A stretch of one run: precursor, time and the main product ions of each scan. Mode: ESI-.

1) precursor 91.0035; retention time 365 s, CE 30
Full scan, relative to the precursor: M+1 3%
strong (>30%): 44.9981

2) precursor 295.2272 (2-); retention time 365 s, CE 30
strong (>30%): 295.2273
medium (5-30%): 134.8944 276.8190
weak (<5%): 64.8374 68.0809 74.3753 80.9651 160.4038 211.8350 277.2156 277.8206 425.1880

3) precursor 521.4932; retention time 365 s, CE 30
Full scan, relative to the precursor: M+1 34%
strong (>30%): 521.4927
weak (<5%): 57.9447 78.9587 80.9654 127.8702 152.9956 410.1379 411.1337 412.1381 413.1300

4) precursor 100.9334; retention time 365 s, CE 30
strong (>30%): 100.9333
weak (<5%): 99.9256

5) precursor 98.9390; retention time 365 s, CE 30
strong (>30%): 98.9389
weak (<5%): 97.9312 98.9069

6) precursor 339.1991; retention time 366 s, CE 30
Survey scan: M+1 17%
strong (>30%): 339.1985
weak (<5%): 146.9382 181.0667 238.8341 250.2441

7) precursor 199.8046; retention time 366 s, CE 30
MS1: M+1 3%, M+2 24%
strong (>30%): 162.8388 164.8358 199.8045
weak (<5%): 99.9259

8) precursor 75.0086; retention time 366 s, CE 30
strong (>30%): 75.0087
weak (<5%): 72.9930

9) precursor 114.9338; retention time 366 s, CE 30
strong (>30%): 114.9338
weak (<5%): 97.9311 99.9256

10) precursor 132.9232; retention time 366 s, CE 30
strong (>30%): 115.9204 132.9229
medium (5-30%): 100.9334
weak (<5%): 116.9204

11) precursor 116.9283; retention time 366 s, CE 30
strong (>30%): 116.9283
weak (<5%): 99.9256

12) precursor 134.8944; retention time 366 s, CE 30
strong (>30%): 134.8943
weak (<5%): 134.8679 134.9155 134.9212

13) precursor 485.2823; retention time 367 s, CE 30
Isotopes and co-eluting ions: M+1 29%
strong (>30%): 485.2813
medium (5-30%): 100.9335 116.9283
weak (<5%): 53.9212

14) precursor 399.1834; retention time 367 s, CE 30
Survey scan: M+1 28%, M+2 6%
strong (>30%): 100.9334 116.9283 356.1957 364.1641 382.1750
medium (5-30%): 84.9383 101.9334 117.9285 124.0068 338.1853 346.1530 354.1790 355.1906 381.1724

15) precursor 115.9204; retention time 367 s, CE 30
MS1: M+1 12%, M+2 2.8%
strong (>30%): 115.9205
weak (<5%): 99.9257

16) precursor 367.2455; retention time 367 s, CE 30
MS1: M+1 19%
strong (>30%): 299.2585
medium (5-30%): 367.2454
weak (<5%): 321.2415

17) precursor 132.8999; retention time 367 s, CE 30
strong (>30%): 115.9205 132.9000
medium (5-30%): 100.9335
weak (<5%): 116.9204

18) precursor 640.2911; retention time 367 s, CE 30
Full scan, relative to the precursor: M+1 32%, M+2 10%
strong (>30%): 116.9283

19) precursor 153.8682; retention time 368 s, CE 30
strong (>30%): 153.8682
weak (<5%): 153.8352 153.9011

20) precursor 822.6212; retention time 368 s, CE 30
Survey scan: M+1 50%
strong (>30%): 283.2636 299.2584
medium (5-30%): 508.3401
weak (<5%): 116.9286 300.2610

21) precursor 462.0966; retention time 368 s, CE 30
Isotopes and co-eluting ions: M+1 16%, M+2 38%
strong (>30%): 162.8385 424.1218 426.1204
medium (5-30%): 125.8733 127.8697 310.9899 312.9893 399.3242 417.3379
weak (<5%): 152.9953 164.8369 185.8757 265.2539 427.1232

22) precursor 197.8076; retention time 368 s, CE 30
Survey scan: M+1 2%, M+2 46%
strong (>30%): 162.8388 197.8076
medium (5-30%): 160.8418

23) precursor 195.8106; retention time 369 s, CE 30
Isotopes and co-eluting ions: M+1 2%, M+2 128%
strong (>30%): 160.8418 195.8105
weak (<5%): 128.0099

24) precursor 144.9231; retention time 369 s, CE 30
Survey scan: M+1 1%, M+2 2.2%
strong (>30%): 100.9334

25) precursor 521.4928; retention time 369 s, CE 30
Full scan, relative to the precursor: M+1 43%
strong (>30%): 521.4929
medium (5-30%): 453.2998
weak (<5%): 57.9408 57.9448 96.9602 125.8733 152.9961 160.8412 411.1341 412.1395 454.3027 475.2147

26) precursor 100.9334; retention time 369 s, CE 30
strong (>30%): 100.9333
weak (<5%): 99.9256

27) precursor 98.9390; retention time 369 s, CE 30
strong (>30%): 98.9389
weak (<5%): 97.9310

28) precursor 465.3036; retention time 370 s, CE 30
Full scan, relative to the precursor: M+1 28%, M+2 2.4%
strong (>30%): 465.3027
medium (5-30%): 96.9599

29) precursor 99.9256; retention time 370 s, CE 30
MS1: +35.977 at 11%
strong (>30%): 99.9256
weak (<5%): 83.9314

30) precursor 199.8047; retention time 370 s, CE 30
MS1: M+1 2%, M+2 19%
strong (>30%): 162.8388 164.8358 199.8045
weak (<5%): 99.9258

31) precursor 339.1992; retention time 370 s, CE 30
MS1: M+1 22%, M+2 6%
strong (>30%): 339.1986
weak (<5%): 74.0248 146.9383 199.8506 295.2639

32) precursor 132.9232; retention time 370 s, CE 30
strong (>30%): 115.9204 132.9226
medium (5-30%): 100.9334
weak (<5%): 116.9202

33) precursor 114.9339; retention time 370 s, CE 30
strong (>30%): 114.9338
weak (<5%): 71.0137 97.9312 99.9257

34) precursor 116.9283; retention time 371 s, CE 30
strong (>30%): 116.9283
weak (<5%): 99.9256

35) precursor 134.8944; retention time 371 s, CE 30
strong (>30%): 134.8943
weak (<5%): 134.8663 134.9217

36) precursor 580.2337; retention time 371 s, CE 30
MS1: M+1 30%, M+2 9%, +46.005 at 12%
strong (>30%): 141.9600 152.9956 545.2148
medium (5-30%): 78.9589 205.9307 235.9176 236.9244 283.2636 284.2669 437.2668 503.1848 504.1874 521.1921 563.2258

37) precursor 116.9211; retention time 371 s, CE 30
strong (>30%): 99.9256

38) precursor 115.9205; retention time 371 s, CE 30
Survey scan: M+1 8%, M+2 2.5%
strong (>30%): 115.9204
weak (<5%): 99.9256

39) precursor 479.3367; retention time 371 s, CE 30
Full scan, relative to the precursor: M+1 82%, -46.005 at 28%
strong (>30%): 283.2632
medium (5-30%): 196.0376

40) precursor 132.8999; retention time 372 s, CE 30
strong (>30%): 115.9204 132.8999
medium (5-30%): 100.9334
weak (<5%): 116.9201

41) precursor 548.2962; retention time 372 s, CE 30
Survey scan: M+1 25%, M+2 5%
strong (>30%): 283.2636 284.2671 481.3130
medium (5-30%): 196.0380 480.3073
weak (<5%): 197.0410 214.0480 283.3044 284.2262 284.3084 481.2297

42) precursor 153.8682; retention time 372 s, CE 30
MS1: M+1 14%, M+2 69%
strong (>30%): 153.8682
weak (<5%): 153.8353 153.9012

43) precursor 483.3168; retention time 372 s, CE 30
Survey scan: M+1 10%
strong (>30%): 100.9334 283.2637 284.2670 285.2700 286.2731
medium (5-30%): 98.9391 114.9343 196.0383 198.0417 255.2327 483.3204
weak (<5%): 140.0117 197.0419 285.2290

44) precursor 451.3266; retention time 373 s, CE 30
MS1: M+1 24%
strong (>30%): 78.9591 87.0451 100.9333 255.2327 363.3243 405.2637
medium (5-30%): 93.0793 152.9951 336.3929 381.3322 411.7797

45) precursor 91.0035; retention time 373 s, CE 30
strong (>30%): 44.9981

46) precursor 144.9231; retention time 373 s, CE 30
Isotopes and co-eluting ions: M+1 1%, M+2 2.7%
strong (>30%): 100.9334
weak (<5%): 101.9336

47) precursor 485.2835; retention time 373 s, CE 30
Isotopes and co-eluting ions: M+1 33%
strong (>30%): 485.2810
medium (5-30%): 100.9334 116.9283
weak (<5%): 53.9212 101.9338 384.1043

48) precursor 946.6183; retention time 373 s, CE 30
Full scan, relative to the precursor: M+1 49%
strong (>30%): 465.3032
weak (<5%): 116.9283 466.3074

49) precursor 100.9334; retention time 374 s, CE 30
strong (>30%): 100.9334
weak (<5%): 99.9256

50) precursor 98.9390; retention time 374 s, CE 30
strong (>30%): 98.9389
weak (<5%): 97.9315

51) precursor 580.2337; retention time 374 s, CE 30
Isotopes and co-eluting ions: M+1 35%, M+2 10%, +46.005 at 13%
strong (>30%): 78.9590 152.9956 283.2639 546.2139
medium (5-30%): 141.9597 142.9605 153.9993 284.2672 504.1885 505.1872 521.1936 522.1911 545.2124 564.2264

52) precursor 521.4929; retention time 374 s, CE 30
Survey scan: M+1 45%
strong (>30%): 521.4927
weak (<5%): 57.9448 116.9278 152.9959 169.9492 367.9423 459.1818

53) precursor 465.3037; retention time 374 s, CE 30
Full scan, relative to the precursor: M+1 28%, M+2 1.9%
strong (>30%): 465.3028
medium (5-30%): 96.9599

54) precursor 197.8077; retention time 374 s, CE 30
strong (>30%): 162.8389 197.8076
medium (5-30%): 160.8415

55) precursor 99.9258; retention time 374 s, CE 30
strong (>30%): 99.9256
weak (<5%): 42.0624 46.0426 83.9312

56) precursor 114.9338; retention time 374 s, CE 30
strong (>30%): 114.9338
weak (<5%): 97.9312 99.9256

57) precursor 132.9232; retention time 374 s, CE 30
strong (>30%): 115.9205 132.9227
medium (5-30%): 100.9334
weak (<5%): 116.9201

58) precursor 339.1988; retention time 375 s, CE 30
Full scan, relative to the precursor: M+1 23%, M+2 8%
strong (>30%): 339.1987
weak (<5%): 52.0603 122.9403 146.9377 201.0010 271.2267 325.8715

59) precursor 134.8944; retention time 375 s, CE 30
strong (>30%): 134.8943
weak (<5%): 134.8678 134.9216

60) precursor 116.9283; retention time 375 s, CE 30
strong (>30%): 116.9283
weak (<5%): 99.9256

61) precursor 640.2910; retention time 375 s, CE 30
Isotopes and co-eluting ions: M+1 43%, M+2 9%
strong (>30%): 116.9283

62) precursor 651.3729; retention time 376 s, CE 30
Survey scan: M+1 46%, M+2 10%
strong (>30%): 128.0099

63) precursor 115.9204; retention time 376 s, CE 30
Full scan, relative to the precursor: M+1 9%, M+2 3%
strong (>30%): 115.9204
weak (<5%): 99.9256

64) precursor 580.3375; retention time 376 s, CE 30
strong (>30%): 141.9598 152.9955 283.2635 503.1860 520.1887 544.2126 580.3391
medium (5-30%): 78.9590 178.8838 205.9307 222.9339 346.1764 359.1841 437.2670

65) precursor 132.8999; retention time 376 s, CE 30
strong (>30%): 115.9204 132.8999
medium (5-30%): 100.9334
weak (<5%): 116.9201

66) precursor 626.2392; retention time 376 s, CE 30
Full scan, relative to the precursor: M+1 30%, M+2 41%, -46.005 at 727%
strong (>30%): 102.9567
medium (5-30%): 100.9334 116.9289 144.9233 283.2643 315.7308 580.5311

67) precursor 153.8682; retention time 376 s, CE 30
strong (>30%): 153.8682
weak (<5%): 153.8353 153.9011

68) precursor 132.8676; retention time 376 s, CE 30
strong (>30%): 115.9205 132.8676
medium (5-30%): 100.9334

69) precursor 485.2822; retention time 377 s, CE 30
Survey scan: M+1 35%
strong (>30%): 485.2805
medium (5-30%): 100.9334 116.9283
weak (<5%): 53.9211

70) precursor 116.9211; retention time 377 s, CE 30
strong (>30%): 99.9257

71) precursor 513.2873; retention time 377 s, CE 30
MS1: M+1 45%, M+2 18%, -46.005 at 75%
strong (>30%): 513.2869
weak (<5%): 57.0331 75.9895 100.9335 116.9283

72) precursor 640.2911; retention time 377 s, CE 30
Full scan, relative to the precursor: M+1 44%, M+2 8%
strong (>30%): 116.9283 117.9284 118.9256
weak (<5%): 119.0348

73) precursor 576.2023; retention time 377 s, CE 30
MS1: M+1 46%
strong (>30%): 78.9589 100.9335 236.9255 402.2405 467.1498 468.1619 485.1634 540.1788 576.2007
medium (5-30%): 116.9284 164.9046 172.9549 267.2335 510.1697

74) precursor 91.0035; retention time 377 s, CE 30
strong (>30%): 44.9981

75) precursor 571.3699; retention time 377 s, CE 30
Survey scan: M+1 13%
strong (>30%): 283.2637 284.2669 285.2701 286.2725 511.3488
medium (5-30%): 224.0694 225.0717 509.3443 510.3484 553.4191
weak (<5%): 176.1059 226.0729 265.2199 448.0266

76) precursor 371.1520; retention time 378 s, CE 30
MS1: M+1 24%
strong (>30%): 116.9283 309.1519
medium (5-30%): 100.9334 140.9287 158.9388 371.1525
weak (<5%): 117.9286 327.1618 353.1414

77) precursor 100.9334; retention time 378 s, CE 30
strong (>30%): 100.9333
weak (<5%): 99.9256

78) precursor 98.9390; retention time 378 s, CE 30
strong (>30%): 98.9389
weak (<5%): 97.9313

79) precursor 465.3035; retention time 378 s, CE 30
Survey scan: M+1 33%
strong (>30%): 465.3028
medium (5-30%): 96.9599

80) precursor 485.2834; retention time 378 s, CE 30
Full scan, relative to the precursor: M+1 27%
strong (>30%): 485.2812
medium (5-30%): 100.9334 116.9284
weak (<5%): 53.9212 203.2287

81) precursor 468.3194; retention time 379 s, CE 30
strong (>30%): 100.9339 116.9286 117.9285 241.2164
medium (5-30%): 121.9694 185.7728 224.0143

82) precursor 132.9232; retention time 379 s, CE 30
strong (>30%): 115.9204 132.9226
medium (5-30%): 100.9334
weak (<5%): 116.9201

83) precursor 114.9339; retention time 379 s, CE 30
strong (>30%): 114.9338
medium (5-30%): 99.9257
weak (<5%): 97.9314

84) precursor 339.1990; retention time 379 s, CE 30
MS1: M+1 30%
strong (>30%): 339.1986
medium (5-30%): 271.2265
weak (<5%): 59.0137 146.9117 146.9383

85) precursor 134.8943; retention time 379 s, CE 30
strong (>30%): 134.8943
weak (<5%): 134.8677 134.9215

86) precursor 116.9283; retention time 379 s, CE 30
strong (>30%): 116.9283
weak (<5%): 99.9257

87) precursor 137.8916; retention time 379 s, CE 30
strong (>30%): 137.8914
weak (<5%): 99.9255

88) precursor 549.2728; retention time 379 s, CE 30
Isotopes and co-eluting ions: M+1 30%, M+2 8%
strong (>30%): 116.9283 283.2645 284.2679
medium (5-30%): 100.9335 480.3082 481.3118 513.2530
weak (<5%): 78.0827 101.9334 119.0713 196.0382 214.0494

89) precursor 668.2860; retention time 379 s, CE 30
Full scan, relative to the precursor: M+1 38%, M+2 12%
strong (>30%): 100.9334 144.9231
weak (<5%): 101.9336 115.9204 116.9284 564.2748

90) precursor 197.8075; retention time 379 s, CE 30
strong (>30%): 162.8388 197.8076
medium (5-30%): 160.8418

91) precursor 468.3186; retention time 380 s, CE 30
strong (>30%): 100.9336 241.2166
medium (5-30%): 80.8943 85.0485 391.3897 425.2934

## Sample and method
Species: Mus musculus
Instrument: Thermo Orbitrap Exploris 120
Preparation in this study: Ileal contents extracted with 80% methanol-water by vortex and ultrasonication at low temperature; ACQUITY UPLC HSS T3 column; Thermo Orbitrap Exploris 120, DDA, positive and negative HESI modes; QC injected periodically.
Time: 8 weeks
Material: ileal contents
Extract: 80% methanol-water
Dose: 12 mg/kg
Treatment: sodium fluoride (gavage)
Strain: C57BL/6J
Dataset: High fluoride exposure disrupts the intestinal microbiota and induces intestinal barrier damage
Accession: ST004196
